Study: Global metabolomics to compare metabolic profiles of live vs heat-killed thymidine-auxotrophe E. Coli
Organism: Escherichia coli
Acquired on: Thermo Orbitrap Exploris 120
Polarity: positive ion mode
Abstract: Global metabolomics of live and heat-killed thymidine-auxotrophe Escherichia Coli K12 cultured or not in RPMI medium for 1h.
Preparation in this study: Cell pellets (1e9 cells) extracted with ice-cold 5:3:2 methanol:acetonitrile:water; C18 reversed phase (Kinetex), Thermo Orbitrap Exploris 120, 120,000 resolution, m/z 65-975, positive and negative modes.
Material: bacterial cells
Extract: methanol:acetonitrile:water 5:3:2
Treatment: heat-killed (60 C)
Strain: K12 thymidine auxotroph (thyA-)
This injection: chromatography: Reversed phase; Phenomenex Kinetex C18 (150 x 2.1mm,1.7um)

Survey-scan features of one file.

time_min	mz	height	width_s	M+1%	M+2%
0.35	101.012	4.8e4	6	-	-
0.36	202.078	8.2e5	3	-	-
0.36	102.034	4.2e5	2	-	-
0.37	113.964	5.3e5	14	-	-
0.37	111.522	1.2e5	32	-	-
0.37	68.994	6.9e4	2	-	-
0.37	139.988	3.8e4	30	-	-
0.37	254.949	3.6e4	26	-	-
0.37	201.008	4.2e5	18	-	-
0.37	154.990	2.9e5	15	-	-
0.38	83.037	5.8e4	6	-	-
0.39	242.035	3.9e4	24	-	-
0.39	73.532	1.1e5	4	-	-
0.39	112.520	4.3e4	5	-	-
0.39	202.078	8.3e5	2	-	-
0.40	148.977	1.9e5	27	-	-
0.40	219.019	7.9e4	28	-	-
0.40	128.951	1.4e5	26	-	-
0.40	101.012	4.0e4	2	-	-
0.41	182.985	7.4e5	14	-	-
0.41	68.994	8.3e4	4	-	-
0.42	181.996	6.5e4	14	-	-
0.43	195.993	1.6e5	3	-	-
0.44	101.012	3.6e4	2	-	-
0.44	119.086	1.8e5	3	-	-
0.44	118.086	1.3e5	19	-	-
0.44	119.536	1.3e5	12	-	-
0.44	241.884	3.4e4	25	-	-
0.45	81.521	7.7e5	1	-	-
0.45	112.520	3.7e4	1	-	-
0.46	176.972	4.5e5	27	-	-
0.46	118.528	1.5e5	4	-	-
0.47	195.993	1.6e5	6	-	-
0.47	77.999	1.5e5	12	-	-
0.47	159.962	4.5e4	25	-	-
0.47	202.078	8.7e5	7	-	-
0.47	236.939	6.4e4	27	-	-
0.48	112.520	4.4e4	2	-	-
0.49	159.969	3.4e5	13	-	-
0.49	130.967	1.8e5	26	-	-
0.49	156.966	1.1e5	27	-	-
0.49	146.961	4.9e4	25	-	-
0.50	113.964	5.5e5	8	-	-
0.50	201.008	4.3e5	1	9	-
0.51	186.956	6.2e5	9	-	-
0.52	112.018	4.2e5	2	-	-
0.52	73.532	1.3e5	9	-	-
0.53	155.003	8.6e4	25	-	-
0.53	201.008	4.4e5	4	-	-
0.53	159.969	3.1e5	3	3	-
0.53	171.993	2.7e5	10	-	-
0.53	98.510	3.4e4	3	-	-
0.53	98.514	3.7e4	5	-	-
0.54	186.956	6.3e5	3	-	-
0.54	100.510	7.6e5	12	-	-
0.54	100.011	6.2e5	2	6	-
0.54	112.018	5.1e5	2	-	-
0.54	184.986	3.0e5	13	-	-
0.54	111.519	2.4e5	2	-	-
0.54	185.983	1.1e5	2	-	-
0.54	83.038	6.9e4	5	-	-
0.54	181.996	6.1e4	5	23	-
0.54	144.957	4.8e4	2	-	-
0.54	143.959	4.7e4	9	-	-
0.54	117.960	4.6e4	29	-	-
0.54	157.989	4.5e4	2	-	-
0.54	162.967	3.5e4	2	-	-
0.54	116.962	3.4e4	2	-	-
0.55	202.078	8.6e5	2	-	-
0.55	91.006	1.5e5	2	-	-
0.55	102.536	4.8e4	2	-	-
0.55	82.022	4.2e4	3	-	-
0.56	102.034	5.9e5	12	-	-
0.56	70.013	4.5e5	11	-	-
0.56	99.531	4.2e5	16	-	-
0.56	90.507	3.9e5	11	-	-
0.56	158.003	2.3e5	2	5	-
0.56	125.986	2.1e5	3	-	-
0.56	111.550	1.4e5	6	-	-
0.56	115.964	1.1e5	31	-	-
0.56	149.953	4.0e4	2	-	-
0.56	190.979	3.8e4	2	-	-
0.57	188.176	5.7e4	3	-	-
0.57	147.113	4.8e4	1	-	-
0.57	317.903	3.8e4	2	-	-
0.57	767.842	3.6e4	1	-	-
0.58	872.832	7.0e5	1	14	-
0.58	703.365	3.3e5	1	-	-
0.58	737.359	3.1e5	1	46	-
0.58	771.353	2.9e5	1	137	-
0.58	669.372	2.7e5	1	-	-
0.58	839.340	2.6e5	1	115	-
0.58	805.347	2.4e5	1	-	-
0.58	635.378	2.3e5	1	-	-
0.58	907.328	1.9e5	1	138	-
0.58	601.384	1.9e5	1	-	-
0.58	608.869	1.8e5	1	-	-
0.58	356.910	1.4e5	2	-	-
0.58	745.346	1.4e5	1	68	-
0.58	941.322	1.3e5	1	-	-
0.58	628.860	8.6e4	2	-	-
0.58	764.834	7.4e4	2	47	50
0.58	707.842	7.3e4	1	-	-
0.58	389.884	7.0e4	2	-	-
0.58	417.880	6.5e4	2	-	-
0.58	629.862	5.9e4	2	-	-
0.58	308.890	5.8e4	2	-	-
0.58	673.848	5.8e4	1	-	-
0.58	697.849	5.8e4	2	-	-
0.58	553.854	5.6e4	2	-	-
0.58	479.854	5.6e4	2	-	-
0.58	411.867	5.6e4	2	-	-
0.58	578.845	5.4e4	2	-	-
0.58	696.847	5.4e4	2	-	-
0.58	540.890	5.2e4	1	-	-
0.58	374.882	5.1e4	2	-	-
0.58	775.829	5.0e4	1	-	-
0.58	699.855	4.9e4	1	-	-
0.58	741.836	4.7e4	1	-	-
0.58	911.804	4.2e4	1	-	-
0.58	799.831	4.1e4	2	-	-
0.58	798.327	4.0e4	1	-	-
0.58	615.829	4.0e4	1	-	-
0.58	733.849	3.8e4	1	-	-
0.58	945.798	3.8e4	1	-	-
0.58	783.813	3.7e4	2	-	-
0.58	472.902	3.7e4	1	-	-
0.58	446.888	9.4e5	1	7	5
0.58	378.900	9.3e5	1	-	-
0.58	600.883	7.8e5	1	-	-
0.58	744.844	6.3e5	1	15	-
0.58	514.875	6.1e5	1	-	-
0.58	676.857	5.8e5	1	-	-
0.58	710.851	5.5e5	1	-	-
0.58	650.850	5.3e5	1	13	-
0.58	778.838	5.3e5	1	-	-
0.58	582.863	5.1e5	1	-	-
0.58	974.814	5.1e5	1	-	-
0.58	718.838	5.1e5	1	-	-
0.58	310.913	5.0e5	1	-	-
0.58	812.832	4.9e5	1	18	-
0.58	786.825	4.5e5	1	-	-
0.58	940.820	4.2e5	1	-	-
0.58	846.825	4.0e5	1	20	-
0.58	642.863	3.9e5	1	18	-
0.58	304.894	3.8e5	2	-	-
0.58	880.819	3.7e5	1	-	-
0.58	854.813	3.1e5	1	-	-
0.58	174.938	3.0e5	1	-	-
0.58	70.542	2.8e5	1	-	-
0.58	288.922	2.7e5	2	-	-
0.58	253.910	2.7e5	2	-	-
0.58	914.813	2.5e5	1	-	-
0.58	78.096	2.5e5	1	-	-
0.58	440.869	2.5e5	2	-	-
0.58	425.215	2.2e5	3	25	-
0.58	873.334	2.1e5	1	-	-
0.58	140.068	2.1e5	2	-	-
0.58	220.935	2.1e5	2	-	-
0.58	85.651	1.9e5	1	-	-
0.58	372.882	1.9e5	2	-	-
0.58	922.800	1.8e5	1	-	-
0.58	508.857	1.8e5	2	-	-
0.58	156.042	1.8e5	2	-	-
0.58	236.907	1.7e5	2	-	-
0.58	948.807	1.7e5	1	-	-
0.58	106.951	1.7e5	1	-	-
0.58	424.897	1.5e5	2	-	-
0.58	275.892	1.4e5	2	-	-
0.58	813.333	1.4e5	1	62	-
0.58	779.340	1.4e5	1	-	-
0.58	684.844	1.4e5	1	-	-
0.58	888.806	1.4e5	1	-	-
0.58	711.352	1.3e5	1	-	-
0.58	576.844	1.3e5	2	-	-
0.58	93.205	1.3e5	1	-	-
0.58	677.359	1.2e5	1	-	-
0.58	752.831	1.2e5	1	-	-
0.58	847.327	1.2e5	1	66	-
0.58	306.895	1.2e5	2	-	-
0.58	492.884	1.2e5	2	-	-
0.58	349.892	1.1e5	2	-	-
0.58	820.819	1.0e5	1	-	-
0.58	644.832	1.0e5	2	-	-
0.58	712.819	9.8e4	2	-	-
0.58	365.194	8.9e4	2	-	-
0.58	442.870	8.8e4	2	-	-
0.58	731.843	8.3e4	1	-	-
0.58	621.842	8.3e4	2	-	-
0.58	560.872	8.0e4	2	-	-
0.58	185.115	7.6e4	2	-	-
0.58	643.365	7.6e4	1	94	-
0.58	361.890	7.5e4	2	-	-
0.58	100.759	7.3e4	1	-	-
0.58	184.889	7.1e4	2	-	-
0.58	272.945	6.8e4	2	-	-
0.58	843.816	6.7e4	1	-	-
0.58	510.857	6.7e4	2	-	-
0.58	175.119	6.6e4	3	-	-
0.58	833.825	6.4e4	1	-	-
0.58	809.823	6.3e4	1	-	-
0.58	780.807	6.3e4	2	-	-
0.58	828.810	6.1e4	2	-	-
0.58	646.832	6.0e4	2	-	-
0.58	848.795	5.9e4	2	-	-
0.58	160.968	5.6e4	1	-	-
0.58	663.856	5.5e4	1	-	-
0.58	877.810	5.4e4	1	-	-
0.58	252.876	5.4e4	2	-	-
0.58	757.818	5.4e4	1	-	-
0.58	900.810	5.3e4	1	72	-
0.58	457.872	5.3e4	2	-	-
0.58	307.830	5.3e4	2	-	-
0.58	277.214	5.2e4	1	-	-
0.58	485.867	5.1e4	2	-	-
0.58	258.899	5.0e4	1	-	-
0.58	321.897	4.9e4	2	-	-
0.58	413.885	4.9e4	2	-	-
0.58	817.808	4.8e4	1	-	-
0.58	394.874	4.8e4	1	-	-
0.58	896.797	4.7e4	2	-	-
0.58	916.782	4.6e4	1	-	-
0.58	305.245	4.6e4	2	-	-
0.58	530.849	4.1e4	1	-	-
0.58	547.841	4.1e4	2	-	-
0.58	380.898	4.0e4	1	-	-
0.58	593.847	4.0e4	2	-	-
0.58	196.961	4.0e4	2	-	-
0.58	801.837	3.9e4	1	-	-
0.58	476.907	3.9e4	1	-	-
0.58	122.058	3.6e4	2	-	-
0.58	249.915	3.5e4	2	-	-
0.58	462.862	3.5e4	1	-	-
0.58	203.223	3.4e4	2	-	-
0.58	851.802	3.4e4	1	-	-
0.59	225.915	1.7e5	2	-	-
0.59	281.904	9.4e4	2	-	-
0.59	301.075	8.7e4	2	-	-
0.59	74.096	8.7e4	2	-	-
0.59	173.078	7.4e4	3	-	-
0.59	69.045	7.3e4	2	-	-
0.59	129.052	7.1e4	2	-	-
0.59	238.907	7.1e4	2	-	-
0.59	76.039	6.5e4	2	-	-
0.59	277.910	6.3e4	2	-	-
0.59	193.131	5.3e4	2	-	-
0.59	82.065	4.7e4	3	-	-
0.59	168.919	4.3e4	2	-	-
0.59	83.086	4.1e4	3	-	-
0.59	236.757	3.7e4	2	-	-
0.59	453.878	3.5e4	1	-	-
0.59	157.084	3.5e4	2	-	-
0.59	893.789	3.4e4	1	-	-
0.59	481.873	3.4e4	2	-	-
0.59	832.822	3.4e4	1	-	-
0.59	119.086	1.7e5	11	12	-
0.59	80.050	1.5e5	1	-	-
0.59	87.081	1.4e5	3	-	-
0.59	692.835	9.1e4	2	-	-
0.59	760.822	6.3e4	2	-	-
0.59	152.947	5.8e4	2	-	-
0.59	115.076	5.7e4	1	-	-
0.60	158.962	9.4e5	2	-	-
0.60	182.985	4.3e5	1	-	-
0.60	172.094	3.3e5	1	-	-
0.60	113.964	3.0e5	2	-	-
0.60	159.969	1.8e5	1	-	-
0.60	352.898	1.6e5	1	-	-
0.60	171.993	1.5e5	2	-	-
0.60	556.860	1.4e5	2	-	-
0.60	488.872	1.4e5	2	-	-
0.60	624.848	1.1e5	2	-	-
0.60	162.907	5.6e4	3	-	-
0.60	422.882	5.6e4	2	-	-
0.60	490.869	4.9e4	1	-	-
0.60	441.189	4.8e4	2	-	-
0.60	216.923	7.1e5	1	-	-
0.60	218.920	2.2e5	1	-	-
0.60	284.910	1.0e5	1	-	-
0.60	129.102	4.6e4	1	-	-
0.60	164.128	3.7e4	1	-	-
0.61	150.113	1.2e5	2	-	-
0.61	208.891	9.6e4	1	-	-
0.61	382.767	3.9e4	1	-	-
0.61	324.808	3.7e4	1	-	-
0.61	80.948	4.8e5	2	-	-
0.61	256.821	3.6e5	2	-	-
0.61	222.889	3.6e5	2	-	-
0.61	254.824	2.8e5	2	-	-
0.61	280.847	2.2e5	2	-	-
0.61	148.060	2.0e5	1	-	-
0.61	314.779	1.8e5	1	-	-
0.61	258.818	1.7e5	1	-	-
0.61	196.865	1.7e5	2	-	-
0.61	198.862	1.5e5	2	-	-
0.61	82.945	1.5e5	2	-	-
0.61	372.738	1.5e5	1	-	-
0.61	282.844	1.3e5	2	-	-
0.61	140.904	1.2e5	2	-	-
0.61	374.735	1.2e5	1	-	-
0.61	316.776	1.1e5	1	-	-
0.61	338.806	1.1e5	2	-	-
0.61	340.803	1.1e5	2	-	-
0.61	312.782	1.1e5	2	-	-
0.61	430.697	1.1e5	1	-	-
0.61	432.694	1.0e5	1	-	-
0.61	398.761	7.6e4	2	-	-
0.61	370.741	7.4e4	1	-	-
0.61	456.720	7.2e4	2	-	-
0.61	490.652	6.3e4	1	-	-
0.61	396.764	6.2e4	2	-	-
0.61	434.691	5.2e4	1	-	-
0.61	428.700	4.8e4	1	-	-
0.61	200.859	4.5e4	2	-	-
0.61	458.717	4.5e4	2	-	-
0.61	376.732	4.4e4	2	-	-
0.61	400.759	4.2e4	1	-	-
0.61	192.024	4.1e4	1	-	-
0.61	514.679	4.1e4	2	-	-
0.61	260.815	4.1e4	1	-	-
0.62	142.948	6.6e5	3	-	-
0.62	183.086	2.8e5	1	6	-
0.62	138.907	1.9e5	2	-	-
0.62	263.027	1.6e5	1	-	-
0.62	224.886	1.1e5	2	-	-
0.62	180.904	1.0e5	2	-	-
0.62	221.042	9.9e4	1	-	-
0.62	342.847	8.9e4	2	-	-
0.62	284.889	7.5e4	3	-	-
0.62	258.865	7.0e4	2	-	-
0.62	320.865	6.9e4	3	-	-
0.62	265.024	5.4e4	1	-	-
0.62	260.862	5.0e4	2	-	-
0.62	147.065	4.7e4	1	-	-
0.62	382.986	4.5e4	1	-	-
0.62	238.863	4.5e4	2	-	-
0.62	203.053	4.2e4	2	-	-
0.62	129.055	3.9e4	2	-	-
0.62	378.944	3.9e4	1	-	-
0.62	380.941	3.9e4	1	-	-
0.62	400.806	3.5e4	2	-	-
0.62	118.086	4.7e5	2	5	-
0.62	262.907	2.1e5	3	-	-
0.62	325.027	1.1e5	2	-	-
0.62	189.959	3.7e4	3	-	-
0.62	328.031	4.5e5	1	10	-
0.62	350.012	1.8e5	1	-	-
0.62	407.971	5.9e4	1	-	-
0.62	469.971	4.7e4	1	-	-
0.62	447.989	4.5e4	1	-	-
0.62	112.051	4.0e4	2	-	-
0.63	365.105	7.3e4	2	-	-
0.63	116.071	3.5e4	2	-	-
0.63	189.073	6.1e4	2	-	-
0.63	332.562	5.9e4	1	-	-
0.64	382.866	4.7e4	2	-	-
0.64	238.928	7.8e4	5	-	-
0.64	348.070	5.9e4	2	-	-
0.64	210.933	4.4e4	3	-	-
0.65	136.062	1.5e5	1	-	-
0.66	307.033	3.3e5	1	10	-
0.66	329.015	2.6e5	1	-	-
0.66	810.638	2.4e5	1	115	-
0.66	368.037	2.4e5	1	11	-
0.66	194.118	2.4e5	1	10	-
0.66	102.128	2.2e5	1	-	-
0.66	324.059	1.6e5	1	15	-
0.66	384.537	1.3e5	1	68	-
0.66	315.686	1.1e5	1	-	-
0.66	268.104	9.4e4	1	-	-
0.66	152.057	9.0e4	1	-	-
0.66	576.302	9.0e4	1	66	-
0.66	817.965	8.6e4	1	93	-
0.66	389.701	8.4e4	1	-	-
0.66	350.996	7.0e4	1	-	-
0.66	308.091	6.7e4	1	-	-
0.66	536.596	6.3e4	1	-	-
0.66	139.050	5.9e4	1	-	-
0.66	263.173	4.8e4	1	-	-
0.66	248.032	4.6e4	1	-	-
0.66	825.624	4.1e4	1	-	-
0.66	210.112	1.1e5	1	-	-
0.66	272.179	5.6e4	1	-	-
0.66	824.641	4.9e4	1	-	-
0.66	443.743	4.2e4	1	-	-
0.66	825.312	3.7e4	1	-	-
0.66	178.123	3.6e4	1	-	-
0.67	98.984	6.6e5	2	-	-
0.67	153.139	8.9e4	4	10	-
0.67	150.128	5.4e4	4	-	-
0.68	110.020	9.0e5	2	-	-
0.69	113.964	2.6e5	2	-	-
0.69	203.975	3.5e4	5	-	-
0.69	112.018	3.1e5	4	-	-
0.69	99.531	2.4e5	4	-	-
0.70	98.984	5.9e5	2	-	-
0.70	167.013	1.2e5	62	-	-
0.70	149.940	5.5e4	5	-	-
0.70	96.515	4.7e4	8	-	-
0.70	132.102	3.8e4	4	-	-
